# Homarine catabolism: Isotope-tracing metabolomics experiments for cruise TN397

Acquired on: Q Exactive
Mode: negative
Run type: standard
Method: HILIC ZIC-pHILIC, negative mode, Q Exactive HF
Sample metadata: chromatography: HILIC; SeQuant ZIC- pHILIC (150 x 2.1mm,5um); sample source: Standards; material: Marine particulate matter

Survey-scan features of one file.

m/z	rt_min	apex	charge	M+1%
229.0845	22.92	4.7e4	-	-
94.0118	22.92	3.9e4	-	-
162.0779	22.95	7.5e4	-	-
190.0731	22.96	1.3e5	-	-
174.0303	22.96	5.4e4	-	-
103.0291	22.96	4.7e4	-	-
240.0894	22.96	4.7e4	-	-
243.1002	22.96	4.4e4	-	-
215.0939	22.96	4.3e4	-	-
99.9880	22.96	4.1e4	-	-
61.0359	22.99	1.0e5	-	-
145.0400	23.01	4.4e4	-	-
137.0460	23.03	1.5e5	-	-
217.0729	23.03	1.0e5	-	-
61.0268	23.03	7.8e4	-	-
200.0575	23.03	7.4e4	-	-
117.0031	23.03	3.9e4	-	-
187.0621	23.04	2.5e5	-	-
110.0237	23.04	1.7e5	-	-
117.0199	23.04	1.4e5	-	-
94.0400	23.04	1.2e5	-	-
61.0431	23.04	5.5e4	-	-
189.0414	23.04	5.5e4	-	-
153.0412	23.04	3.9e4	-	-
189.0778	23.06	2.4e5	-	-
160.0622	23.06	1.2e5	-	-
178.0729	23.06	5.3e4	-	-
122.0544	23.06	3.9e4	-	-
126.0664	23.07	4.1e4	-	-
135.9818	23.09	5.6e4	-	-
174.9406	23.09	4.4e4	-	-
171.1384	23.09	4.3e4	-	-
192.0775	23.10	6.6e4	-	-
115.0059	23.10	6.4e4	-	-
230.0684	23.10	4.9e4	-	-
226.0734	23.10	4.7e4	-	-
163.0255	23.10	4.3e4	-	-
222.9300	23.12	7.4e4	-	-
61.0053	23.12	4.6e4	-	-
84.0208	23.14	4.0e4	-	-
229.0845	23.15	4.2e4	-	-
82.9599	23.15	4.1e4	-	-
206.0681	23.17	5.7e4	-	-
164.0653	23.20	6.6e4	-	-
134.9810	23.21	2.9e5	-	-
100.9982	23.21	5.5e4	-	-
96.0274	23.21	5.3e4	-	-
164.9388	23.23	6.5e4	-	-
138.0665	23.24	2.7e5	-	-
220.0839	23.24	6.0e4	-	-
140.0345	23.24	4.5e4	-	-
166.0252	23.24	3.9e4	-	-
139.0617	23.26	5.7e4	-	-
99.9880	23.26	5.3e4	-	-
82.0481	23.26	4.3e4	-	-
150.0666	23.27	4.3e5	-	-
89.0134	23.27	2.9e5	-	-
117.0448	23.27	7.1e4	-	-
221.0680	23.27	5.9e4	-	-
119.0480	23.27	5.2e4	-	-
207.0523	23.27	4.7e4	-	-
175.0620	23.29	4.1e5	-	-
116.0245	23.29	2.7e5	-	-
174.0668	23.29	1.4e5	-	-
61.9982	23.29	1.1e5	-	-
146.0464	23.29	7.9e4	-	-
61.0272	23.29	7.5e4	-	-
230.1049	23.29	5.8e4	-	-
157.0114	23.29	5.1e4	-	-
109.0145	23.29	4.9e4	-	-
126.0381	23.29	4.7e4	-	-
244.0843	23.29	4.6e4	-	-
165.0664	23.29	4.3e4	-	-
246.0998	23.29	4.1e4	-	-
160.0510	23.31	3.0e5	-	-
159.0306	23.31	1.1e5	-	-
118.0037	23.31	8.0e4	-	-
119.0354	23.31	7.4e4	-	-
61.0085	23.31	6.6e4	-	-
169.0514	23.31	5.2e4	-	-
232.0841	23.32	9.6e4	-	-
147.0557	23.32	7.2e4	-	-
144.0195	23.32	5.7e4	-	-
188.0463	23.32	5.2e4	-	-
170.0467	23.32	4.1e4	-	-
155.0356	23.34	6.1e4	-	-
227.1025	23.34	5.2e4	-	-
112.9846	23.34	4.0e4	-	-
176.0574	23.35	8.8e4	-	-
66.0166	23.35	7.7e4	-	-
209.0678	23.35	6.2e4	-	-
153.0492	23.35	4.1e4	-	-
115.0755	23.37	2.6e5	-	-
61.1149	23.40	2.4e5	-	-
202.0732	23.40	1.7e5	-	-
216.0890	23.40	1.1e5	-	-
163.0507	23.40	6.6e4	-	-
230.0683	23.40	5.8e4	-	-
132.0388	23.40	5.8e4	-	-
196.0627	23.40	5.1e4	-	-
108.0323	23.40	4.3e4	-	-
78.9178	23.43	4.8e4	-	-
151.0254	23.43	4.5e4	-	-
166.9519	23.43	4.2e4	-	-
83.9930	23.44	1.5e5	-	-
114.0551	23.46	6.4e4	-	-
248.9662	23.46	5.8e4	-	-
174.9405	23.46	5.1e4	-	-
67.0289	23.47	2.6e5	-	-
126.0664	23.47	4.3e4	-	-
96.0080	23.49	4.5e5	-	-
108.0557	23.49	1.2e5	-	-
219.0886	23.49	7.2e4	-	-
207.0521	23.49	6.0e4	-	-
195.0521	23.49	5.7e4	-	-
228.0701	23.49	4.9e4	-	-
174.0417	23.49	4.5e4	-	-
218.0683	23.51	7.4e4	-	-
145.0400	23.51	4.6e4	-	-
246.1001	23.51	4.5e4	-	-
119.0435	23.51	3.8e4	-	-
206.9523	23.52	1.9e5	1	25
104.0244	23.52	1.6e5	-	-
100.9846	23.52	1.3e5	-	-
115.0292	23.52	8.2e4	-	-
94.0117	23.52	4.9e4	-	-
124.0588	23.52	4.4e4	-	-
180.0774	23.54	9.9e4	-	-
199.0622	23.54	8.2e4	-	-
61.0269	23.54	7.7e4	-	-
135.0385	23.54	7.4e4	-	-
153.0411	23.54	4.8e4	-	-
197.0678	23.54	4.4e4	-	-
119.0241	23.55	5.3e5	-	-
161.0462	23.55	3.3e5	-	-
135.0303	23.55	2.2e5	-	-
135.0555	23.55	1.9e5	-	-
176.0460	23.55	1.9e5	-	-
142.0403	23.55	1.1e5	-	-
108.0445	23.55	9.1e4	-	-
207.0885	23.55	7.9e4	-	-
164.0652	23.55	6.9e4	-	-
106.0162	23.55	6.9e4	-	-
156.0561	23.55	5.6e4	-	-
229.0845	23.55	4.9e4	-	-
109.0226	23.55	4.4e4	-	-
148.0145	23.55	4.3e4	-	-
223.0837	23.57	4.0e4	-	-
83.0002	23.58	5.2e4	-	-
164.0571	23.58	5.2e4	-	-
128.0093	23.60	4.3e4	-	-
107.0116	23.60	3.8e4	-	-
189.0415	23.61	6.7e4	-	-
76.9689	23.63	5.6e4	-	-
96.0444	23.64	9.0e4	-	-
61.0361	23.64	8.8e4	-	-
220.0840	23.64	6.8e4	-	-
213.0730	23.64	6.0e4	-	-
171.1385	23.64	5.5e4	-	-
96.9764	23.64	4.7e4	-	-
148.9611	23.66	5.3e5	-	-
61.0016	23.66	1.7e5	-	-
214.0805	23.66	4.7e4	-	-
117.0033	23.66	4.5e4	-	-
61.0166	23.68	5.0e5	-	-
91.0210	23.68	2.1e5	-	-
61.0087	23.68	8.1e4	-	-
157.0114	23.68	7.8e4	-	-
117.0297	23.68	6.1e4	-	-
61.0174	23.69	3.8e5	-	-
133.9843	23.69	2.7e5	-	-
94.9920	23.69	2.6e5	-	-
112.0223	23.69	5.2e4	-	-
114.0551	23.71	5.1e4	-	-
84.0207	23.71	4.0e4	-	-
84.0273	23.72	2.0e5	-	-
77.0134	23.72	6.0e4	-	-
203.0936	23.72	5.0e4	-	-
92.0131	23.74	1.1e5	-	-
130.0137	23.74	6.8e4	-	-
107.0371	23.74	6.2e4	-	-
156.9077	23.74	4.8e4	-	-
263.9120	23.74	4.6e4	-	-
122.0714	23.74	4.3e4	-	-
108.0081	23.74	4.3e4	-	-
120.9714	23.74	3.8e4	-	-
142.0614	23.75	6.1e4	-	-
226.0735	23.75	4.0e4	-	-
61.0030	23.77	1.4e5	-	-
93.0448	23.77	1.1e5	-	-
138.0382	23.77	6.7e4	-	-
165.0300	23.77	5.9e4	-	-
159.0405	23.77	4.7e4	-	-
197.0677	23.77	4.7e4	-	-
126.0664	23.77	4.3e4	-	-
90.0185	23.77	4.1e4	-	-
149.0461	23.78	3.6e5	-	-
133.0399	23.78	3.1e5	-	-
94.0036	23.78	3.0e5	-	-
135.0303	23.78	1.8e5	-	-
